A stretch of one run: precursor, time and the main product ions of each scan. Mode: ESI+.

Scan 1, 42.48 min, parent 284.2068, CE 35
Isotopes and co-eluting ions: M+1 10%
133.0267 2
239.1069 100
240.1800 9

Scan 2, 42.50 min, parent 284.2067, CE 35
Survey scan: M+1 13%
239.1116 100
240.0607 10

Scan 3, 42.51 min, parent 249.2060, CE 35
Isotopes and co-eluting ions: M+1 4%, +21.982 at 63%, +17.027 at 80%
101.0390 6
114.9820 31
117.0256 12
133.0986 2
159.1072 2
173.0554 100
174.1888 5
175.0330 5
231.0767 5

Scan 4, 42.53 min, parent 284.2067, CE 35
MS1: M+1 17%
133.1078 2
239.0984 100
240.1754 8

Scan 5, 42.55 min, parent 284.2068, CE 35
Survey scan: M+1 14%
239.1166 100
240.1468 7

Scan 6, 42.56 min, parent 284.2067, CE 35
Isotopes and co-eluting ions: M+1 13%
239.1058 100
240.1081 8

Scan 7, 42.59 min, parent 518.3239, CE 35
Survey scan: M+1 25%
184.0410 100
185.0558 4
500.3922 50
501.3907 12

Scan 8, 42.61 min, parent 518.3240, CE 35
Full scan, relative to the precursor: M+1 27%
184.0692 100
185.1217 5
500.3425 55
501.3895 12

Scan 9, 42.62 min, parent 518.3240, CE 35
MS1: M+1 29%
184.0858 100
185.2010 5
500.3531 52
501.4504 12

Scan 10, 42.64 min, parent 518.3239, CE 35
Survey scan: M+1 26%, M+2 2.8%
184.0839 100
185.1576 4
500.3209 49
501.3178 11

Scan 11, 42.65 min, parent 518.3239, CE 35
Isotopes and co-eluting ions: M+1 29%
184.0966 100
185.1658 5
500.4185 53
501.3819 13

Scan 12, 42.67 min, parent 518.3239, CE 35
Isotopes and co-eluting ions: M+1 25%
184.0889 100
185.0860 4
500.3564 50
501.3507 14

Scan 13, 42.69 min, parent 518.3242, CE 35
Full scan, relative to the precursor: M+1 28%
184.1154 100
185.0851 4
500.3645 43
501.3883 12

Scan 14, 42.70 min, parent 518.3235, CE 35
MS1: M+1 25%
184.0720 100
185.1150 4
500.3911 51
501.4641 13

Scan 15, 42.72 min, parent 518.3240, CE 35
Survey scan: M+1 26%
184.1125 100
185.1427 4
500.3800 49
501.3862 10

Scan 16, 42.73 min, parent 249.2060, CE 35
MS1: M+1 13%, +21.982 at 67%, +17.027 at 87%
100.9458 6
114.9643 35
117.0490 13
172.9967 100
173.9689 6
175.0143 6
231.1041 5

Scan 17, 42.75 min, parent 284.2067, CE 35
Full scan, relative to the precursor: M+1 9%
133.1375 2
239.1197 100
240.1988 8

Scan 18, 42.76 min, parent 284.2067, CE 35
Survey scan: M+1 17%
239.1402 100
240.1857 7

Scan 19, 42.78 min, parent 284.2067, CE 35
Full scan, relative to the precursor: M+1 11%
239.1853 100
240.2567 7

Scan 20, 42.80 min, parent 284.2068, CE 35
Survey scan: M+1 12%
133.1549 2
239.1394 100
240.1668 8

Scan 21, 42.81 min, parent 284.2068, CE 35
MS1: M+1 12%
133.1179 2
239.0780 100
240.0599 8

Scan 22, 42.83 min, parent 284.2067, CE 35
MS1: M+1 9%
133.0236 2
239.1018 100
240.0965 8

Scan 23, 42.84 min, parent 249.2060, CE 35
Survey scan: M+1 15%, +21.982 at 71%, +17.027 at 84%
101.0681 7
114.9181 35
117.0318 12
173.0319 100
174.1289 4
174.9989 6
230.9512 5

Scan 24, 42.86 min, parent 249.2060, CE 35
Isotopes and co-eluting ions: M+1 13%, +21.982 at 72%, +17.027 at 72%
101.0129 6
115.0772 31
117.1237 10
173.0484 100
174.0646 5
175.0825 8
230.9232 7

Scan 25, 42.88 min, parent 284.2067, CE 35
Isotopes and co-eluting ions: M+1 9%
133.0557 2
239.1136 100
240.2242 9

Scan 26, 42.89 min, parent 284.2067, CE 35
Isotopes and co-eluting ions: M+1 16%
239.1437 100
240.0762 8

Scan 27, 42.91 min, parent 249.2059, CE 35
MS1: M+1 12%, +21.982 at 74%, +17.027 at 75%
100.9462 5
114.9510 35
117.0097 14
172.9846 100
173.9793 4
175.0546 7
231.1322 3

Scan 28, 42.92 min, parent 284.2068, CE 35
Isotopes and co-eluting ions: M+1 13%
239.0979 100
240.1977 6

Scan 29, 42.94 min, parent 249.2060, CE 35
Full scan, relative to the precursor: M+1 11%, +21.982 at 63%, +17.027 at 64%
101.0366 6
114.9333 33
116.9904 13
173.0398 100
175.0459 5
231.1151 5

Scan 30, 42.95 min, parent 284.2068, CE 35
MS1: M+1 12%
239.1653 100
240.1293 8

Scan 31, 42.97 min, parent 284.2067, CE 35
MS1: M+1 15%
239.1304 100
240.1677 7

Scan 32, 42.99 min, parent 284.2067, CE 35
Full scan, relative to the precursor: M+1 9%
133.1244 2
239.0929 100
240.1334 8

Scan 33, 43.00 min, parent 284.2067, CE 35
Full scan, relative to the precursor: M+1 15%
133.0488 2
239.1226 100
240.0987 8

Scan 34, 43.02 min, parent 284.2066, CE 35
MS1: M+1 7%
239.1790 100
240.1353 8

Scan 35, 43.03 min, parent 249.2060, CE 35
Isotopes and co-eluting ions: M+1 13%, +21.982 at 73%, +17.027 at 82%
101.0486 6
114.9167 29
117.1102 10
172.9899 100
174.1274 6
175.0972 8
231.0976 4

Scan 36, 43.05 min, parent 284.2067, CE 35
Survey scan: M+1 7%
239.1349 100
240.0946 9

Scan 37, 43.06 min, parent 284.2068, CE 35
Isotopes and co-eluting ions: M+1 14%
239.1820 100
240.2327 8

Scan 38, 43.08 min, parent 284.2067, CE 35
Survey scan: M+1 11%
133.0808 2
239.1788 100
240.2807 9

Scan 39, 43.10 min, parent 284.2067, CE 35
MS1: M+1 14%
239.0863 100
240.1473 10

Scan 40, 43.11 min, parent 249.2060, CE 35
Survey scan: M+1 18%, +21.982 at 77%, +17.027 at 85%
101.1230 5
114.9221 34
116.9574 9
173.0139 100
174.1462 6
175.0404 6
231.0271 6

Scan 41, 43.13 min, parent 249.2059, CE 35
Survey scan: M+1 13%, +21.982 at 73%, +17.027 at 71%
101.0929 6
114.8915 34
117.0297 14
173.0020 100
174.0544 6
175.0789 7
230.9851 6

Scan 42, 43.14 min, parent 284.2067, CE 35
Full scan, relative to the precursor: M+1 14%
133.1048 2
239.1089 100
240.1851 9

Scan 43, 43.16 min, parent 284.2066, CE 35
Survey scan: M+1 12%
133.0436 2
239.1219 100
240.1032 9

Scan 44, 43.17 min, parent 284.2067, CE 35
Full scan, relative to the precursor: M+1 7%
133.1243 2
239.1632 100
240.2276 8

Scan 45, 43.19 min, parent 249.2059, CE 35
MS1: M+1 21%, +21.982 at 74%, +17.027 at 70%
100.9523 6
114.9322 33
117.0049 12
173.0293 100
174.1157 6
175.0710 7
230.9215 5

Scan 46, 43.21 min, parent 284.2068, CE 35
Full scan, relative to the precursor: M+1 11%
239.1451 100
240.1337 10

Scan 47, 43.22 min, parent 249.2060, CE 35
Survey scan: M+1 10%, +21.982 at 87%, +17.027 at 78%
101.0003 6
114.9441 30
117.0516 13
173.0430 100
174.1174 5
174.9773 6
231.0545 5

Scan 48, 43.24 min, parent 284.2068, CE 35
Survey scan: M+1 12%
133.0798 2
239.0996 100
240.1733 9

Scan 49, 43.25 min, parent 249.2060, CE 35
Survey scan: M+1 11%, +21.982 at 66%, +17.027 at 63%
101.1004 6
114.9261 33
117.0667 12
173.0061 100
174.0080 6
175.0282 5
231.1455 4

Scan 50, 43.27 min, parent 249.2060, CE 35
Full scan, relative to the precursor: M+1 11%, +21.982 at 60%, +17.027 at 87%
100.9473 6
114.9477 36
117.0535 12
173.0208 100
174.0321 5
175.0510 8
231.1587 5

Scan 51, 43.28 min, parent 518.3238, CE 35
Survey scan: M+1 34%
184.0959 39
500.4006 100
501.4313 25

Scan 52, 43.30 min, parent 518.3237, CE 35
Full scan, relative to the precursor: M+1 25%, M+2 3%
184.0886 43
500.3220 100
501.3777 30

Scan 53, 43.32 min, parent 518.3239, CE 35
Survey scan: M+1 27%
184.0305 36
500.3830 100
501.3696 24

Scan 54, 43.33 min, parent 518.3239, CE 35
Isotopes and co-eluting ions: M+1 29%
184.1088 38
185.1666 2
500.3217 100
501.4367 25

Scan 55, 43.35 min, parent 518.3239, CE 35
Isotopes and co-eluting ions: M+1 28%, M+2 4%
184.0674 36
184.9893 2
500.3948 100
501.4084 30

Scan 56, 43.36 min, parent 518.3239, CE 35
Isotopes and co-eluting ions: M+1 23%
184.1675 32
185.0306 2
500.3232 100
501.3582 23

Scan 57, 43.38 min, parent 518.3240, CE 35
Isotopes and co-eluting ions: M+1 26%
184.0162 42
500.3871 100
501.4651 24

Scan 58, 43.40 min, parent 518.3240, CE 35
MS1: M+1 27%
184.1082 38
185.1202 2
500.3425 100
501.4136 26

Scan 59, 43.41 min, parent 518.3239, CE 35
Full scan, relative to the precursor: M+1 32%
184.1557 38
500.3634 100
501.4276 25

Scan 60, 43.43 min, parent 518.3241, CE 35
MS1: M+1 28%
184.1596 41
500.3706 100
501.3193 26

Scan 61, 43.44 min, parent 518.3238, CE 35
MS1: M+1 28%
184.0358 36
500.3024 100
501.4456 23

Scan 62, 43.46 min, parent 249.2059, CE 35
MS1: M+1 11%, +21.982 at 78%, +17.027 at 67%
100.9945 5
114.9448 28
116.1210 2
117.0362 11
172.9957 100
174.0366 4
175.0574 7
230.9795 6

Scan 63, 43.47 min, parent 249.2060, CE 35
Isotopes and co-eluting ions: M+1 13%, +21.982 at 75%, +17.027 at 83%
101.0671 7
114.9667 33
116.9102 14
172.9979 100
174.1452 6
175.1060 7
231.1037 4

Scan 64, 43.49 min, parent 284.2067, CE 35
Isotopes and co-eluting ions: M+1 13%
132.9803 2
239.1584 100
240.1391 7

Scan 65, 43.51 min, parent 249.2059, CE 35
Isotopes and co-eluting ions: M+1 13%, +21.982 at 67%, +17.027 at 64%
101.0699 7
114.9508 34
117.0777 12
173.0212 100
174.1412 6
174.9973 6
230.8723 7

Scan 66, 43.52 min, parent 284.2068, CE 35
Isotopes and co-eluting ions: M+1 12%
133.1110 2
239.0936 100
240.1212 10

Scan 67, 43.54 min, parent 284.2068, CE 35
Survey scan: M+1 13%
133.0744 2
239.1144 100
240.0753 8

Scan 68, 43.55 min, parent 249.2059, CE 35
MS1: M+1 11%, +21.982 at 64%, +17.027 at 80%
101.0700 5
115.0587 35
117.0377 12
173.0465 100
174.1451 6
175.0541 5
231.1136 5

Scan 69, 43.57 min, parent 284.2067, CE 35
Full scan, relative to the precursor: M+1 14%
133.0749 2
239.1262 100
240.2028 8

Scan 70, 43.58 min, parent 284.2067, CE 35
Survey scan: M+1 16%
133.1574 2
239.0936 100
240.1797 9

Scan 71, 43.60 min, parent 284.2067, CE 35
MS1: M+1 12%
239.1813 100
240.1354 7

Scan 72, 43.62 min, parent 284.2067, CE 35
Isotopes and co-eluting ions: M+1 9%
132.9917 3
239.0683 100
240.1781 8

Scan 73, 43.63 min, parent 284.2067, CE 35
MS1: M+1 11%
239.1125 100
240.1877 7

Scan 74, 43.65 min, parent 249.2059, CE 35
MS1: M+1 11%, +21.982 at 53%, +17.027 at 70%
101.0413 5
114.9185 36
116.9973 13
173.0008 100
173.9909 6
174.9460 7
230.8722 6

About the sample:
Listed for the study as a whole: Lotus japonicus, blank sample
MS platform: LTQ-FT (Thermo Fisher Scientific)
Sample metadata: tissue: flower; organism: Lotus japonicus; ecotype: MG-20
Title: Lotus japonicus flower metabolite analysis
